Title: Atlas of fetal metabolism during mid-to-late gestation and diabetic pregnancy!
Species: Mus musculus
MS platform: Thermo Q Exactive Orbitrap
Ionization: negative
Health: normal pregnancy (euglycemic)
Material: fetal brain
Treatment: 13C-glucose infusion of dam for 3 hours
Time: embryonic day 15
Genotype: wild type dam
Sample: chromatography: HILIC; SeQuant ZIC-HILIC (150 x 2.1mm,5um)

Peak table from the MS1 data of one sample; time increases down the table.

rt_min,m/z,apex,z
10.69,192.092,3.5e4,-
10.69,193.998,3.2e4,-
10.69,247.008,3.1e4,-
10.69,273.463,3.0e4,-
10.69,184.931,2.9e4,-
10.69,178.024,2.9e4,-
10.69,463.982,2.2e4,-
10.69,450.946,2.0e4,-
10.69,392.901,1.8e4,-
10.69,560.935,1.8e4,-
10.69,609.083,1.6e4,-
10.69,193.957,1.3e4,-
10.69,269.247,1.2e4,-
10.74,113.014,2.0e5,-
10.74,372.968,1.6e5,1
10.74,212.988,1.5e5,-
10.74,296.998,1.5e5,-
10.74,230.998,1.3e5,-
10.74,366.024,1.3e5,1
10.74,213.000,1.0e5,-
10.74,604.066,9.7e4,1
10.74,233.005,6.3e4,-
10.74,214.994,6.1e4,-
10.74,298.002,5.2e4,-
10.74,213.991,5.1e4,-
10.74,88.010,4.7e4,-
10.74,232.002,4.7e4,-
10.74,610.087,4.2e4,-
10.74,217.014,4.2e4,-
10.74,607.076,4.1e4,1
10.74,372.045,3.6e4,-
10.74,252.980,3.4e4,-
10.74,176.934,2.8e4,-
10.74,299.005,2.7e4,-
10.74,182.508,2.5e4,-
10.74,234.008,2.4e4,-
10.74,115.020,2.1e4,-
10.74,310.966,2.1e4,-
10.74,214.985,2.0e4,-
10.74,215.998,1.9e4,-
10.74,216.010,1.9e4,-
10.74,89.014,1.7e4,-
10.74,236.989,1.6e4,-
10.74,143.011,1.5e4,-
10.80,262.055,1.1e5,1
10.80,191.054,4.7e4,-
10.80,215.007,4.1e4,-
10.80,191.035,4.1e4,-
10.80,192.029,3.7e4,-
10.80,214.003,3.5e4,-
10.80,310.977,3.3e4,-
10.80,369.034,2.8e4,-
10.80,193.057,2.5e4,-
10.80,246.976,2.3e4,-
10.80,308.977,2.0e4,-
10.80,193.043,2.0e4,-
10.80,192.039,1.5e4,-
10.80,195.000,1.4e4,-
10.80,312.983,1.3e4,-
10.80,253.983,1.2e4,-
10.85,190.988,1.9e5,-
10.85,341.997,1.1e5,1
10.85,340.993,1.1e5,-
10.85,191.025,6.9e4,-
10.85,191.000,4.3e4,-
10.85,234.982,3.2e4,-
10.85,404.129,2.8e4,-
10.85,191.038,2.8e4,-
10.85,170.494,1.9e4,-
10.85,193.061,1.9e4,-
10.85,235.986,1.5e4,-
10.85,332.959,1.5e4,-
10.85,169.491,1.5e4,-
10.91,345.007,1.5e5,-
10.91,339.990,1.2e5,-
10.91,191.050,5.8e4,-
10.91,175.023,5.7e4,-
10.91,260.474,4.7e4,-
10.91,182.944,2.9e4,-
10.91,192.954,2.9e4,-
10.91,191.952,2.4e4,-
10.91,171.999,2.2e4,-
10.91,244.045,2.1e4,-
10.91,192.054,2.1e4,-
10.91,579.951,2.1e4,-
10.91,193.098,1.8e4,-
10.97,503.942,1.4e5,-
10.97,182.954,7.9e4,-
10.97,264.974,6.7e4,-
10.97,182.897,4.8e4,-
10.97,205.033,4.1e4,-
10.97,503.958,3.5e4,-
10.97,525.016,3.2e4,-
10.97,525.923,2.8e4,1
10.97,184.952,2.5e4,-
10.97,252.467,2.5e4,-
10.97,128.070,2.3e4,-
10.97,300.456,2.0e4,-
10.97,521.954,1.6e4,-
10.97,361.972,1.3e4,-
10.97,152.034,1.2e4,-
10.97,263.040,1.2e4,-
11.02,402.054,4.8e4,-
11.02,249.143,3.3e4,-
11.02,272.971,1.9e4,-
11.02,328.057,1.6e4,-
11.02,139.013,1.3e4,-
11.07,304.059,1.1e5,-
11.07,286.067,5.6e4,-
11.07,326.059,4.6e4,-
11.07,189.123,4.5e4,-
11.07,130.031,2.4e4,-
11.07,348.041,1.8e4,-
11.07,366.989,1.5e4,-
11.13,462.064,1.9e5,1
11.13,230.528,1.1e5,2
11.13,464.071,6.4e4,-
11.13,248.022,5.1e4,1
11.13,370.019,3.9e4,-
11.13,231.532,3.5e4,-
11.13,465.074,3.2e4,-
11.13,484.046,2.7e4,-
11.19,422.085,1.8e5,1
11.19,432.968,6.8e4,-
11.19,116.981,3.4e4,-
11.19,444.067,1.7e4,-
11.19,204.032,1.7e4,-
11.19,174.916,1.6e4,-
11.19,251.040,1.5e4,-
11.19,454.950,1.4e4,-
11.25,131.081,1.0e5,-
11.25,386.032,3.0e4,-
11.25,161.007,2.7e4,-
11.25,139.005,2.0e4,-
11.31,247.962,4.2e4,-
11.31,149.985,1.7e4,-
11.31,305.046,1.2e4,-
11.36,240.869,2.4e5,-
11.36,238.869,1.6e5,-
11.36,234.871,1.4e5,-
11.36,237.870,1.4e5,-
11.36,242.871,8.9e4,-
11.36,239.870,8.6e4,-
11.36,136.960,4.1e4,-
11.36,156.893,2.9e4,-
11.36,316.846,2.5e4,-
11.36,315.847,2.3e4,-
11.36,164.894,2.3e4,-
11.36,161.892,2.2e4,-
11.36,158.891,2.2e4,-
11.36,180.951,2.1e4,-
11.36,312.848,2.1e4,-
11.36,182.976,2.1e4,-
11.36,411.088,1.9e4,-
11.36,314.846,1.6e4,-
11.36,297.151,1.4e4,-
11.36,167.943,1.2e4,-
11.42,236.869,9.3e4,-
11.42,162.892,5.9e4,-
11.42,160.891,3.9e4,-
11.42,159.892,3.2e4,-
11.42,318.846,3.1e4,-
11.42,238.909,1.6e4,-
11.42,260.891,1.5e4,-
11.42,241.869,1.2e4,-
11.48,147.028,1.3e5,-
11.48,302.050,4.4e4,-
11.48,436.963,1.6e4,-
11.54,168.989,9.5e4,2
11.54,360.969,8.6e4,-
11.54,585.044,8.4e4,-
11.54,582.034,7.4e4,1
11.54,218.029,6.4e4,-
11.54,252.923,3.7e4,-
11.54,289.008,3.0e4,-
11.54,220.036,2.9e4,-
11.54,584.040,2.7e4,-
11.54,219.032,2.4e4,-
11.54,382.951,2.3e4,-
11.54,404.129,1.9e4,-
11.54,187.119,1.9e4,-
11.54,458.946,1.5e4,-
11.54,259.021,1.2e4,-
11.60,94.991,8.7e4,-
11.60,601.007,5.5e4,1
11.60,497.063,3.5e4,-
11.60,622.989,2.2e4,-
11.65,182.947,1.8e4,-
11.65,641.926,1.3e4,-
11.71,543.948,1.9e5,1
11.71,271.471,9.5e4,2
11.71,565.929,3.1e4,1
11.71,196.893,2.9e4,-
11.71,184.930,2.8e4,-
11.71,113.023,1.6e4,-
11.71,313.003,1.5e4,-
11.71,559.927,1.4e4,-
11.71,524.990,1.3e4,-
11.71,99.007,1.2e4,-
11.77,159.112,7.2e4,-
